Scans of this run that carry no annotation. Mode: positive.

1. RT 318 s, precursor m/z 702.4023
133.1038   16
157.1034   19
192.0998   22
239.0976   22
248.9053   27
253.9483   18
288.8021   15
295.8527   17
296.1480   27
307.1668   18
309.1643   19
322.9067   25
335.1154   19
338.1792   16
350.2050   18
373.2200   16
380.2041   16
396.2065   18
413.2020   19
421.8642   18
423.2281   17
424.2230   18
438.1908   17
441.7810   16
457.2372   16
476.9973   16
510.2587   20
568.2595   24
599.3672   25
600.2040   15
616.6397   16
619.2668   22
669.6048   15
690.8032   19
700.5935   18
702.3954   100

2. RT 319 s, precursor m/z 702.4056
178.1190   80
206.8979   64
239.0819   61
267.1608   48
267.9487   43
271.9840   77
277.1617   75
294.9634   59
295.1548   52
296.1436   55
297.1482   51
301.9396   78
302.9295   58
309.1724   51
314.7476   42
322.8389   67
334.1653   41
355.8930   58
374.0858   49
386.9907   57
397.2571   62
413.8861   48
437.2014   100
438.1992   41
452.5086   55
454.2165   59
462.7267   41
476.2110   46
494.7865   43
499.2280   52
510.7175   54
569.1235   57
581.3338   54
583.3462   42
598.3413   57
619.3810   61

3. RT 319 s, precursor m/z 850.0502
221.9484   12
237.9630   14
242.9286   13
301.2691   18
302.8152   14
336.8776   17
347.9999   14
348.9771   17
360.9307   15
373.0126   22
381.8709   15
391.8884   17
392.8701   15
412.9109   15
433.9890   14
437.1208   16
437.1831   13
438.1951   14
448.0783   23
503.7652   17
508.9694   18
513.7806   18
563.9788   25
602.7668   16
619.8021   17
634.6908   14
663.5416   14
675.9470   25
675.9827   26
676.9952   13
807.3960   13
807.8994   16
807.9951   100
808.9703   29
809.0199   22
809.5068   15

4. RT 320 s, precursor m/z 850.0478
155.9879   18
158.9650   18
160.1415   14
162.0259   22
193.9969   17
237.1042   18
243.8539   18
243.9720   14
245.9719   18
293.2057   18
299.9176   16
301.2138   14
366.2628   19
431.9461   36
440.0218   26
441.9821   14
451.9547   18
451.9966   15
452.9618   14
457.2161   14
471.1603   14
521.0240   20
543.9307   16
553.0198   18
563.9977   20
582.0394   18
603.1676   17
635.9601   14
637.7984   23
675.9392   15
676.0013   44
710.6334   15
717.7394   21
730.0339   16
807.0172   15
807.9999   100

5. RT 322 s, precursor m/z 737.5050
132.9891   9
185.0190   10
270.9183   8
313.9712   6
329.2537   10
358.8201   11
364.9688   6
378.8472   7
394.0940   3
434.9265   8
451.1802   1
456.2420   7
457.1692   8
463.1420   3
464.6810   8
483.1111   5
495.8496   5
499.2458   9
515.0851   3
541.3020   6
557.8793   6
592.6654   2
596.7910   6
600.4578   7
629.1224   5
640.3291   6
692.4365   5
700.0038   9
728.8030   9
729.5876   9
731.9065   9
735.1461   2
737.5009   100

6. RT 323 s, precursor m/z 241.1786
87.8705   63
107.0826   34
109.1063   34
127.0795   24
131.0749   31
137.1362   39
141.0656   37
149.9962   45
155.0670   15
157.0835   24
158.9223   36
170.0968   32
171.1076   100
172.1059   33
184.1063   81
197.0917   32
198.1072   25
209.1053   44
212.1352   34

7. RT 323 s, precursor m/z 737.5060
107.9741   6
197.9784   5
222.8953   5
239.0234   5
241.1204   10
242.1258   4
271.0526   5
306.9890   4
323.2073   4
335.4070   4
349.1741   4
360.8097   3
387.2178   6
412.2236   5
412.7329   6
437.1899   11
438.1575   4
438.2034   4
438.4117   6
455.2902   5
455.8339   6
457.2798   6
479.9535   5
488.9203   6
533.1094   5
554.3123   3
558.8433   5
560.7363   3
595.4158   6
603.3875   7
624.0557   4
629.0425   4
680.3757   5
691.0649   6
698.8879   5
737.4993   100

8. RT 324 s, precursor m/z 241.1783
55.9139   39
97.9933   20
112.9227   27
114.9174   18
116.0488   5
118.0297   5
155.0718   22
156.0808   28
159.9425   30
170.0991   23
171.1083   100
172.1076   30
182.9295   3
183.0937   29
184.0537   5
184.1074   26
189.0828   18
197.1111   27
198.1323   31
199.1113   25
211.1188   27
215.1635   20

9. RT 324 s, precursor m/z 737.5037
133.9823   9
146.9670   9
215.0759   9
241.1357   8
265.7150   9
326.7699   8
366.9065   7
382.0146   7
393.9594   6
413.2585   7
418.8485   8
426.8989   10
429.3656   9
437.1851   11
438.1740   9
439.1827   10
440.1801   7
447.3032   8
449.9294   9
453.1733   10
480.8125   8
483.7716   7
495.9157   13
549.6220   7
559.6149   6
615.8490   8
640.1473   7
645.3647   7
663.6488   6
668.6161   6
703.1347   8
717.7975   9
726.9124   6
734.2447   6
735.0970   10
737.5006   100

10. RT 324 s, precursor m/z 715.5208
100.8730   27
117.0824   36
121.1004   41
156.9886   27
157.1233   27
193.1051   36
245.0175   31
245.8968   38
286.9447   39
288.9237   34
303.9278   25
308.9412   22
309.9145   39
320.0233   26
324.1703   32
350.7973   31
376.1362   34
385.1993   41
402.8938   29
405.1421   31
437.1822   100
437.8365   24
438.2073   35
439.2411   25
441.3125   42
444.0763   32
504.1447   33
578.3093   32
590.1481   27
603.1476   42
631.4104   39
635.6835   29
637.3356   24
713.3519   34
713.4210   43
713.6762   41

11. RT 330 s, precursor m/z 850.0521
125.0727   18
135.0119   19
155.0001   24
156.9463   24
189.9789   22
241.9029   21
274.1579   21
299.9268   25
301.8705   24
323.1563   22
411.9327   20
435.1756   24
437.1902   100
438.2208   21
441.9778   27
475.9548   23
491.9616   26
492.2045   17
508.5563   17
515.9392   20
527.4812   27
543.2114   17
543.9539   19
576.2296   22
582.3659   23
597.3376   18
599.0297   19
630.1961   23
641.3770   19
747.5338   23
807.9952   89
808.7878   18
809.0145   30
843.4925   22
844.4968   21
845.4937   18

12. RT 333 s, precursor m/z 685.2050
85.9925   13
142.9820   14
147.9435   14
153.9413   16
172.2004   14
177.9941   12
220.9000   12
227.0806   20
244.0870   16
247.2658   13
264.9338   13
286.9010   14
305.9541   13
314.9311   16
330.7432   14
335.1993   11
339.0802   11
341.0768   11
353.1540   18
354.1001   100
354.1473   15
354.3140   11
354.4001   10
355.0994   38
356.0952   22
357.0929   12
357.2308   10
357.7539   11
359.2537   14
368.0245   12
372.1020   13
378.9865   15
408.1684   10
408.8764   15
554.1013   14
599.8579   19

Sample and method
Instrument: maXis
Preparation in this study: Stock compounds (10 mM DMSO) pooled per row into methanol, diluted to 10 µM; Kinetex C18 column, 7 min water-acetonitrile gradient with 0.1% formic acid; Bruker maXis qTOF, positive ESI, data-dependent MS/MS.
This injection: run type: standard; extract: methanol; dose: 10 µM
Dataset: NIH Pharmacologically Active Library
